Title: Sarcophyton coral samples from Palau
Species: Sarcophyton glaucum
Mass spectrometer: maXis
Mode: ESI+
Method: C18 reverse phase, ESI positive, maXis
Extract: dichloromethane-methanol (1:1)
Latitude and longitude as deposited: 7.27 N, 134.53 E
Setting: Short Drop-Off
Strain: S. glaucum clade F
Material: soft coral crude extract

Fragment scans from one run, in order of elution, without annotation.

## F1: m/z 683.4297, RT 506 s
**large, 25-100%** 683.4289 / 399.2070 / 353.1995
**small, 0-25%** 681.4145 / 339.1841 / 397.1917 / 381.1967 / 325.2020 / 625.4158 / 354.2055

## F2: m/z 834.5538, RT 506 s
**large, 25-100%** 631.5291 / 305.1997 / 632.5318 / 649.5417
**small, 0-25%** 184.0521 / 392.2371 / 309.3035 / 650.5414 / 306.2017 / 253.2746

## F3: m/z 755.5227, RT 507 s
**large, 25-100%** 485.2837 / 755.5234 / 486.2885
**small, 0-25%** 753.5082 / 184.0526 / 467.2733 / 468.2768 / 361.2651 / 487.2924 / 752.4980

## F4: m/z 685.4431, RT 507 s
**large, 25-100%** 685.4437 / 683.4300 / 399.2070 / 353.1997
**small, 0-25%** 339.1830 / 400.2127 / 397.1937 / 354.2046 / 625.4221 / 341.1985

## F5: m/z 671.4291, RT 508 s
**large, 25-100%** 671.4297 / 341.1992 / 353.1994
**small, 0-25%** 669.4141 / 342.2024 / 339.1828 / 354.2017 / 546.5216 / 528.5132 / 262.2393

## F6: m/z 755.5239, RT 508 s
**large, 25-100%** 485.2839 / 755.5248 / 486.2878
**small, 0-25%** 753.5065 / 467.2732 / 184.0532 / 468.2773 / 487.2898 / 361.2639 / 752.4977

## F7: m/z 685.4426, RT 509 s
**large, 25-100%** 683.4294 / 685.4426 / 353.1998 / 399.2082
**small, 0-25%** 397.1917 / 354.2048 / 682.5107 / 357.1941 / 682.4282 / 400.2095

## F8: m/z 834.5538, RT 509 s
**large, 25-100%** 631.5312 / 305.2008 / 632.5339 / 832.5914 / 184.0518 / 831.5300
**small, 0-25%** 649.5391 / 309.3025 / 650.5373 / 253.2750

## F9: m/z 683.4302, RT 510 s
**large, 25-100%** 683.4296 / 353.1997 / 399.2070
**small, 0-25%** 681.4268 / 354.2043 / 618.5089 / 400.2095 / 625.4241 / 137.0334 / 339.1848

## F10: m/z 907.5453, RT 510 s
**large, 25-100%** 907.5455
**small, 0-25%** 659.3705 / 905.5898 / 625.4189 / 104.0765 / 903.6800 / 767.4738 / 904.6951 / 626.4277 / 184.0529

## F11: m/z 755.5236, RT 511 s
**large, 25-100%** 184.0523 / 485.2829 / 755.5212 / 467.2720 / 753.5070 / 361.2652 / 468.2791 / 486.2876
**small, 0-25%** 334.2047 / 752.4871

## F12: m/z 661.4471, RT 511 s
**large, 25-100%** 659.4395 / 661.4423 / 147.0913 / 658.4437 / 569.3970 / 159.0931 / 585.4307 / 149.1070 / 121.0732 / 161.1094

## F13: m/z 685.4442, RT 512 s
**large, 25-100%** 399.2072 / 685.4448 / 683.4293 / 400.2104
**small, 0-25%** 353.1996 / 339.1833 / 682.5081 / 357.1955 / 401.2148 / 354.2038

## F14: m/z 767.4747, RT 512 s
**large, 25-100%** 767.4734 / 184.0523
**small, 0-25%** 491.2574 / 517.2736 / 492.2609 / 185.0565 / 333.2339 / 518.2770 / 765.5099 / 161.1098

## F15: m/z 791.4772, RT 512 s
**large, 25-100%** 791.4738 / 184.0524
**small, 0-25%** 515.2593 / 517.2744 / 516.2631 / 518.2787 / 789.5339 / 243.0708 / 731.4977 / 519.2828

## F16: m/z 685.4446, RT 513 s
**large, 25-100%** 399.2074 / 683.4296 / 685.4445 / 353.1996
**small, 0-25%** 400.2113 / 682.5082 / 339.1838 / 354.2025 / 397.1913 / 401.2139

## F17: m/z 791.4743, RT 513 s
**large, 25-100%** 791.4746 / 184.0523
**small, 0-25%** 515.2611 / 517.2725 / 516.2622 / 518.2781 / 789.5417 / 788.5816 / 731.5029 / 243.0702

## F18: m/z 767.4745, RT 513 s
**large, 25-100%** 184.0523 / 767.4744
**small, 0-25%** 491.2566 / 185.0557 / 517.2739 / 765.4779

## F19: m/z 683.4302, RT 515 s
**large, 25-100%** 683.4303 / 353.2003
**small, 0-25%** 399.2062 / 681.4205 / 354.2023 / 351.1862 / 397.1921 / 625.4266 / 400.2107 / 413.1892

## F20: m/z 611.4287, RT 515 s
**large, 25-100%** 611.4277 / 359.2107 / 355.1790 / 609.4142
**small, 0-25%** 299.1863 / 360.2148 / 357.1952 / 356.1827 / 337.1691 / 593.4142

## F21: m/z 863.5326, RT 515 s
**large, 25-100%** 305.1996
**small, 0-25%** 306.2033 / 467.2585 / 860.6186 / 184.0527 / 861.6117 / 104.0770 / 133.0748 / 468.2629 / 482.3586

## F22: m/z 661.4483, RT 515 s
**large, 25-100%** 659.4291 / 534.4852 / 661.4491 / 516.4741 / 262.2390 / 658.4333
**small, 0-25%** 535.4883 / 355.1800 / 641.4244 / 133.0743

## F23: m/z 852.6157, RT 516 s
**large, 25-100%** 667.6044 / 668.6080
**small, 0-25%** 184.0524 / 569.3065 / 669.6116 / 795.5228 / 509.2869 / 665.5908 / 428.3098 / 666.5959

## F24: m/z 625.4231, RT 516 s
**large, 25-100%** 625.4227 / 622.0288 / 339.1835
**small, 0-25%** 623.0316 / 340.1870 / 623.4081 / 540.0045 / 309.2076 / 477.9855 / 393.9625

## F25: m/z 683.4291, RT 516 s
**large, 25-100%** 683.4293 / 353.1994
**small, 0-25%** 354.2019 / 681.4149 / 399.2081 / 351.1846 / 681.4944 / 397.1891 / 355.1799 / 625.4235

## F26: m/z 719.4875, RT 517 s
**large, 25-100%** 719.4875 / 184.0524
**small, 0-25%** 537.4846 / 467.2740 / 717.4673 / 325.2645 / 538.4874 / 468.2766 / 366.1620 / 319.2137

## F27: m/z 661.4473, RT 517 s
**large, 25-100%** 534.4865 / 516.4744 / 262.2384 / 535.4885 / 517.4768
**small, 0-25%** 296.2470 / 659.4291 / 263.2407 / 661.4446 / 536.4958

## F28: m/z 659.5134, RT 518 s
**large, 25-100%** 534.4858 / 516.4748 / 262.2384 / 535.4885 / 517.4783
**small, 0-25%** 296.2454 / 263.2421 / 486.4630 / 657.4433 / 536.4944

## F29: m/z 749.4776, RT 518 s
**large, 25-100%** 749.4775 / 184.0523 / 339.1836
**small, 0-25%** 433.2656 / 746.5027 / 340.1867 / 747.5094 / 428.3669 / 434.2706 / 361.2666

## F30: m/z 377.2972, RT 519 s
**large, 25-100%** 179.1219 / 377.2961
**small, 0-25%** 123.0532 / 119.0583 / 135.0881 / 131.0587 / 109.0727 / 175.0899 / 109.0338 / 93.0355

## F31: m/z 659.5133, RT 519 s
**large, 25-100%** 534.4858 / 516.4748 / 262.2386 / 535.4887 / 517.4782
**small, 0-25%** 296.2465 / 263.2422 / 486.4640 / 498.4639 / 350.2967

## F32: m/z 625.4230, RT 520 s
**large, 25-100%** 622.0285 / 625.4222 / 339.1834
**small, 0-25%** 623.0309 / 540.0040 / 623.4084 / 340.1872 / 309.2075 / 477.9837 / 475.9911

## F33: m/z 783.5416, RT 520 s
**large, 25-100%** 783.5410 / 527.2950
**small, 0-25%** 781.5078 / 184.0524 / 528.3017 / 467.2738 / 353.2009 / 780.5028 / 451.2755 / 723.5166

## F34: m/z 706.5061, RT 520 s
**large, 25-100%** 706.5070 / 642.5074
**small, 0-25%** 643.5108 / 704.4901 / 388.2758 / 404.2710 / 644.5155 / 703.4767 / 448.2442 / 472.3733

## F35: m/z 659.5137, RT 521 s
**large, 25-100%** 534.4857 / 516.4753 / 262.2387 / 535.4893 / 517.4785
**small, 0-25%** 296.2467 / 263.2422 / 486.4633 / 536.4933 / 498.4637

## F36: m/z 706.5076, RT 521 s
**large, 25-100%** 706.5065 / 642.5077
**small, 0-25%** 643.5102 / 388.2740 / 704.4892 / 404.2724 / 644.5162 / 472.3717 / 703.4799 / 640.4902

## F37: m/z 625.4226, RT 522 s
**large, 25-100%** 622.0288 / 625.4224
**small, 0-25%** 623.0315 / 339.1835 / 540.0042 / 623.4084 / 477.9859 / 558.0151 / 340.1878 / 393.9648

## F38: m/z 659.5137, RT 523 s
**large, 25-100%** 534.4862 / 516.4752 / 262.2387 / 535.4901 / 517.4780
**small, 0-25%** 296.2461 / 263.2420 / 486.4646 / 498.4652 / 350.2963

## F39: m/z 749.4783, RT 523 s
**large, 25-100%** 749.4771 / 184.0523 / 339.1836 / 747.4624
**small, 0-25%** 433.2643 / 340.1884 / 431.2514 / 461.2258 / 428.3692 / 361.2657

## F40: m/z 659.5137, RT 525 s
**large, 25-100%** 534.4860 / 516.4756 / 262.2387 / 355.1792 / 535.4901 / 517.4781
**small, 0-25%** 296.2470 / 263.2417 / 657.4432 / 486.4651

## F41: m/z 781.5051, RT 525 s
**large, 25-100%** 781.5063 / 353.1997 / 184.0524
**small, 0-25%** 779.5024 / 451.2780 / 309.2307 / 354.2027 / 525.2817 / 307.2156 / 449.2632

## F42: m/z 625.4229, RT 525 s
**large, 25-100%** 622.0288 / 625.4238
**small, 0-25%** 623.0323 / 339.1833 / 540.0038 / 623.4109 / 477.9855 / 558.0140 / 475.9898 / 393.9641

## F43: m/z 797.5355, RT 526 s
**large, 25-100%** 184.0524 / 527.2958 / 797.5356
**small, 0-25%** 528.2990 / 795.5141 / 794.4930 / 185.0564 / 529.2999 / 467.2727

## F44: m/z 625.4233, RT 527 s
**large, 25-100%** 622.0285 / 625.4229
**small, 0-25%** 623.0325 / 540.0037 / 339.1833 / 623.4123 / 477.9863 / 558.0139 / 487.3721 / 340.1880

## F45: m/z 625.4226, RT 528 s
**large, 25-100%** 622.0290 / 625.4230 / 623.0327
**small, 0-25%** 339.1830 / 540.0038 / 623.4092 / 340.1881 / 477.9874 / 558.0176 / 541.0070

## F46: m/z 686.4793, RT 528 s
**large, 25-100%** 683.4293 / 353.1998 / 686.4786 / 684.4332 / 399.2080 / 438.2951
**small, 0-25%** 175.0531 / 622.4811 / 354.2033 / 137.0333

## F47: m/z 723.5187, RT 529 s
**large, 25-100%** 723.5190
**small, 0-25%** 585.5226 / 467.2736 / 721.5001 / 586.5256 / 720.4887 / 451.2775 / 184.0520 / 468.2778 / 137.0330

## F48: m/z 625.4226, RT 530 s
**large, 25-100%** 622.0289
**small, 0-25%** 623.0319 / 625.4224 / 540.0043 / 623.4637 / 339.1840 / 477.9845 / 558.0150 / 623.4113 / 475.9916

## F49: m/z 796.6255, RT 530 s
**large, 25-100%** 184.0525 / 527.2958
**small, 0-25%** 528.2996 / 793.4979 / 796.6215 / 185.0563 / 529.3017 / 794.5015 / 467.2740

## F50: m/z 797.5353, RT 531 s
**large, 25-100%** 184.0524 / 527.2961 / 797.5350
**small, 0-25%** 528.2991 / 795.5192 / 185.0556 / 529.3020 / 467.2703 / 104.0759 / 794.4978

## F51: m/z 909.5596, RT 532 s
**large, 25-100%** 909.5599
**small, 0-25%** 659.3621 / 653.3182 / 660.3659 / 104.0759 / 132.0760 / 625.4203 / 888.7396 / 907.6132 / 184.0517

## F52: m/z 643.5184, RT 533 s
**large, 25-100%** 518.4908 / 500.4797 / 262.2388 / 519.4940 / 501.4832
**small, 0-25%** 280.2505 / 263.2415 / 387.2067 / 520.4991 / 502.4881

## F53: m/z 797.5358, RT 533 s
**large, 25-100%** 184.0524 / 527.2959 / 797.5364
**small, 0-25%** 528.2989 / 185.0557 / 795.5165 / 529.3030 / 467.2744 / 509.2822 / 104.0764

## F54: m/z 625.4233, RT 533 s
**large, 25-100%** 622.0292 / 625.4226
**small, 0-25%** 623.0314 / 540.0045 / 339.1819 / 477.9854 / 623.4087 / 558.0159 / 475.9887 / 393.9629

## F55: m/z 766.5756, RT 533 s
**large, 25-100%** 184.0524
**small, 0-25%** 625.5197 / 766.5790 / 185.0553 / 763.4996 / 626.5198 / 764.5009

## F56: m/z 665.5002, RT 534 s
**large, 25-100%** 558.4837 / 665.4994 / 540.4731 / 147.9886 / 538.5174 / 559.4878 / 541.4782 / 381.1953
**small, 0-25%** 539.5195 / 300.2785

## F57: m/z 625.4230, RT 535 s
**large, 25-100%** 622.0293 / 625.4230
**small, 0-25%** 623.0320 / 262.2390 / 540.0040 / 622.5043 / 339.1829 / 477.9865 / 500.4812 / 558.0156

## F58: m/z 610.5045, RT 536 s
**large, 25-100%** 610.5042
**small, 0-25%** 295.1782 / 84.9941 / 151.1239 / 193.1393 / 175.1266 / 355.1779 / 95.0532 / 144.0760 / 257.2336

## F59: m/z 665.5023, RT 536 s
**large, 25-100%** 665.4997 / 558.4845 / 147.9885 / 540.4733 / 538.5179 / 541.4764 / 559.4874 / 381.1960
**small, 0-25%** 663.4584 / 539.5199

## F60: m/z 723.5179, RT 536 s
**large, 25-100%** 723.5174
**small, 0-25%** 467.2741 / 721.5041 / 468.2745 / 585.5239 / 184.0525 / 720.4915 / 175.0533 / 720.5755 / 518.4912

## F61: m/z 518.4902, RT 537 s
**large, 25-100%** 500.4796 / 280.2504 / 518.4910 / 501.4828
**small, 0-25%** 262.2391 / 281.2562 / 502.4858 / 95.0529 / 334.2990 / 256.2467

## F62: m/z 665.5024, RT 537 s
**large, 25-100%** 665.4992 / 540.4736 / 558.4846 / 147.9887 / 538.5168 / 541.4769 / 559.4879
**small, 0-25%** 381.1952 / 539.5200 / 607.4122

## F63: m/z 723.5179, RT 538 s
**large, 25-100%** 723.5192
**small, 0-25%** 721.5021 / 467.2729 / 184.0518 / 658.5392 / 585.5236 / 468.2758 / 720.4893 / 661.5228 / 659.5456

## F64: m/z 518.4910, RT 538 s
**large, 25-100%** 500.4783 / 280.2501 / 518.4896 / 501.4818
**small, 0-25%** 262.2385 / 281.2553 / 334.3017 / 133.0748 / 256.2499 / 95.0532

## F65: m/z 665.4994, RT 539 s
**large, 25-100%** 665.4963 / 558.4843 / 147.9883 / 540.4734 / 538.5186 / 559.4875 / 541.4772
**small, 0-25%** 381.1964 / 539.5208 / 129.9757

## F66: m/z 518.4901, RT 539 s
**large, 25-100%** 500.4796 / 280.2501 / 518.4917 / 501.4818
**small, 0-25%** 262.2384 / 281.2534 / 95.0535 / 334.3001 / 109.0710 / 119.0568

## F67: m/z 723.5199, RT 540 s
**large, 25-100%** 723.5208 / 467.2734 / 721.5031
**small, 0-25%** 720.4871 / 184.0526 / 585.5239 / 468.2757 / 518.4899 / 658.5393 / 465.2543

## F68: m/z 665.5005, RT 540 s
**large, 25-100%** 558.4849 / 665.4969 / 147.9886 / 540.4737 / 538.5175 / 559.4877 / 541.4766 / 381.1953
**small, 0-25%** 539.5215 / 129.9756

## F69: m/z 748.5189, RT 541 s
**large, 25-100%** 748.5183 / 684.5195
**small, 0-25%** 685.5223 / 184.0525 / 624.4958 / 430.2876 / 688.4965 / 625.4995 / 446.2829 / 686.5240

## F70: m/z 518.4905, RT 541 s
**large, 25-100%** 500.4795 / 280.2503 / 518.4917 / 501.4840 / 262.2379
**small, 0-25%** 334.3007 / 281.2506 / 133.0741 / 502.4810 / 119.0573

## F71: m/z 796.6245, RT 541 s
**large, 25-100%** 184.0524
**small, 0-25%** 527.2961 / 794.5540 / 185.0558 / 796.6251 / 793.5273 / 104.0765 / 528.3001 / 525.2820 / 124.9711

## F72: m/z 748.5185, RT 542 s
**large, 25-100%** 748.5187 / 684.5189
**small, 0-25%** 685.5233 / 184.0523 / 624.4966 / 430.2879 / 688.4964 / 625.5018 / 446.2844 / 686.5254

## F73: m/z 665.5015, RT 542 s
**large, 25-100%** 137.0333 / 665.4990 / 147.9882 / 558.4852 / 540.4729 / 538.5180 / 411.2828 / 559.4865
**small, 0-25%** 177.0692 / 607.4105

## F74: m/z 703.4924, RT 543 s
**large, 25-100%** 703.4927 / 451.2774
**small, 0-25%** 701.4454 / 452.2817 / 397.1907 / 337.1674 / 398.1937 / 641.4254 / 400.3363 / 453.2841

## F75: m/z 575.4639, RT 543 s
**large, 25-100%** 575.4634
**small, 0-25%** 319.2127 / 573.4457 / 289.1647 / 320.2173 / 573.4022 / 325.2021 / 317.1992 / 109.0706 / 119.0570

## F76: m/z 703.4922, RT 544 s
**large, 25-100%** 703.4921 / 701.4768 / 451.2763
**small, 0-25%** 397.1922 / 452.2795 / 449.2596 / 337.1679 / 398.1941 / 399.2067 / 400.3347

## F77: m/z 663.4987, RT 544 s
**large, 25-100%** 540.4740 / 558.4849 / 147.9880 / 538.5178 / 137.0337 / 381.1958 / 559.4873 / 607.4126 / 541.4774
**small, 0-25%** 539.5214

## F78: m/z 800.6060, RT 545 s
**large, 25-100%** 184.0518 / 800.6067
**small, 0-25%** 104.0762 / 185.0561 / 527.2968 / 797.6276 / 797.5359 / 132.0746 / 798.6387 / 798.5350

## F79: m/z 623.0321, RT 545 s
**large, 25-100%** 623.0319 / 540.0042 / 477.9846
**small, 0-25%** 558.0151 / 369.1947 / 355.1788 / 262.2375 / 475.9891 / 393.9627 / 455.9822

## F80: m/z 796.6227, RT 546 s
**large, 25-100%** 184.0522
**small, 0-25%** 794.5595 / 104.0761 / 185.0553 / 796.6227 / 132.0749 / 527.2922

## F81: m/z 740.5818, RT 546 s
**large, 25-100%** 740.5848 / 184.0518 / 399.2071
**small, 0-25%** 737.5115 / 679.4666 / 738.5389 / 137.0328 / 293.2700 / 146.9566 / 680.4752

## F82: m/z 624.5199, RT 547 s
**large, 25-100%** 622.0285
**small, 0-25%** 624.5193 / 540.0047 / 477.9850 / 558.0145 / 622.5017 / 355.1791 / 475.9906 / 455.9828 / 393.9635

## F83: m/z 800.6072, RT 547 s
**large, 25-100%** 184.0523 / 800.6052
**small, 0-25%** 104.0765 / 185.0550 / 132.0745 / 797.5215 / 797.6243 / 798.6306 / 798.5318 / 527.2957

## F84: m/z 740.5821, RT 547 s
**large, 25-100%** 740.5836 / 184.0523
**small, 0-25%** 260.2226 / 737.5075 / 738.5308 / 280.2499 / 399.2079 / 679.4691 / 558.4868 / 293.2725

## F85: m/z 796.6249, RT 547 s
**large, 25-100%** 184.0520
**small, 0-25%** 794.5606 / 104.0765 / 796.6244 / 185.0550 / 132.0759

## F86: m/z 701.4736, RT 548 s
**large, 25-100%** 701.4696 / 397.1915 / 699.4595 / 399.2072 / 698.5374 / 137.0344 / 699.5284 / 400.3339
**small, 0-25%** 698.4702 / 451.2740

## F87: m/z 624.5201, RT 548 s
**large, 25-100%** 622.0287 / 624.5205
**small, 0-25%** 540.0050 / 207.1557 / 477.9856 / 165.1407 / 558.0148 / 84.9940 / 475.9894 / 393.9652

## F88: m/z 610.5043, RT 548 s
**large, 25-100%** 610.5036 / 355.1789 / 295.1780
**small, 0-25%** 84.9943 / 297.1930 / 356.1821 / 193.1388 / 257.2321 / 357.1915 / 296.1812

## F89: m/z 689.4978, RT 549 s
**large, 25-100%** 689.4984 / 438.2964 / 624.4976 / 687.4800
**small, 0-25%** 629.4753 / 374.2950 / 625.4998 / 439.3009 / 630.4781 / 569.4532

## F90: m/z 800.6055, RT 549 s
**large, 25-100%** 184.0525 / 800.6072
**small, 0-25%** 104.0762 / 185.0556 / 527.2949 / 797.6267 / 132.0746 / 528.2993 / 797.5300 / 798.6387

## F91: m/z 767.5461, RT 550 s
**large, 25-100%** 767.5461
**small, 0-25%** 184.0523 / 511.3002 / 765.5266 / 512.3031 / 625.5177 / 626.5213 / 185.0564 / 764.5048 / 319.2146

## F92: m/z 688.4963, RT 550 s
**large, 25-100%** 688.4956 / 438.2960 / 624.4977
**small, 0-25%** 374.2953 / 368.3085 / 625.4979 / 350.2966 / 629.4751 / 432.3078 / 414.2967

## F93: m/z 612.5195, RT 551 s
**large, 25-100%** 612.5193 / 610.5037 / 297.1935
**small, 0-25%** 84.9942 / 355.1791 / 357.1948 / 295.1779 / 195.1537 / 193.1386 / 267.1456

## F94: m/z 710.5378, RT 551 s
**large, 25-100%** 710.5384 / 646.5398
**small, 0-25%** 647.5430 / 392.3073 / 408.3029 / 648.5438 / 390.2921 / 184.0533 / 393.3106 / 708.1725

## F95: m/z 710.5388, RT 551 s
**large, 25-100%** 710.5381 / 646.5394
**small, 0-25%** 647.5425 / 392.3069 / 408.3017 / 648.5447 / 390.2890 / 454.2892 / 184.0520 / 393.3102

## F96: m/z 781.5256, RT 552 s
**large, 25-100%** 781.5261 / 525.2802
**small, 0-25%** 184.0523 / 526.2834 / 465.2574 / 721.5065 / 466.2599 / 527.2855 / 779.5039 / 722.5063

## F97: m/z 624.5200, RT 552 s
**large, 25-100%** 622.0288 / 624.5195
**small, 0-25%** 540.0038 / 207.1558 / 165.1407 / 477.9860 / 558.0149 / 84.9947 / 189.1427 / 369.1957

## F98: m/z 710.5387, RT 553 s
**large, 25-100%** 710.5380 / 646.5392
**small, 0-25%** 647.5427 / 390.2907 / 454.2921 / 391.2942 / 648.5454 / 455.2938 / 184.0517 / 276.2559

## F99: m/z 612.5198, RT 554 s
**large, 25-100%** 612.5192 / 297.1941
**small, 0-25%** 610.5039 / 84.9942 / 355.1791 / 195.1547 / 357.1945 / 295.1779 / 177.1421 / 298.1969

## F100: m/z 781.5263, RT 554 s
**large, 25-100%** 781.5258 / 525.2798
**small, 0-25%** 184.0522 / 526.2837 / 465.2556 / 313.2618 / 779.5031 / 721.5068 / 527.2868 / 466.2608
